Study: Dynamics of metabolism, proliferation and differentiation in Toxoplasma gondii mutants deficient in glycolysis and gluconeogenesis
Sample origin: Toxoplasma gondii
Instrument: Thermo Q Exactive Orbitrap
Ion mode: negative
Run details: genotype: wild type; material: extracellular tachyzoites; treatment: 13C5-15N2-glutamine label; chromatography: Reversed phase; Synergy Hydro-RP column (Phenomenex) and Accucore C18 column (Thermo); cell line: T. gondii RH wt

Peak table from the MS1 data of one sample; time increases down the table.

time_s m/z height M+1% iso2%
1110 148.938 4.8e4 - -
1110 558.192 3.7e4 - -
1110 288.937 3.5e4 - -
1110 322.887 1.4e5 - -
1110 390.875 6.0e4 - -
1110 136.931 7.7e4 - -
1110 324.882 6.4e4 - -
1110 136.871 4.6e4 - -
1110 304.914 3.1e5 - -
1110 372.902 8.8e4 - -
1110 578.278 5.2e4 - -
1111 178.948 1.3e5 - -
1111 232.915 7.5e4 - -
1111 232.931 6.6e4 - -
1111 173.885 4.0e4 - -
1111 174.828 2.3e5 - -
1111 193.839 1.2e5 - -
1111 312.858 4.7e4 - -
1112 176.951 4.3e4 - -
1112 461.289 1.4e5 - -
1112 490.287 1.3e5 23 -
1112 221.903 4.3e4 - -
1112 548.163 1.1e5 - -
1112 173.831 5.7e4 - -
1112 134.874 4.3e4 - -
1112 180.861 3.5e4 - -
1112 118.965 6.5e4 - -
1112 434.872 3.7e4 - -
1113 333.895 3.8e4 - -
1113 166.923 1.8e5 - -
1113 198.922 3.8e4 - -
1113 195.836 5.1e4 - -
1113 171.834 4.8e4 - -
1113 175.882 4.3e4 - -
1113 230.956 2.3e5 - -
1113 193.877 4.3e4 - -
1114 462.292 4.2e4 - -
1114 294.885 8.2e4 - -
1115 138.859 8.5e4 - -
1115 154.898 6.0e4 - -
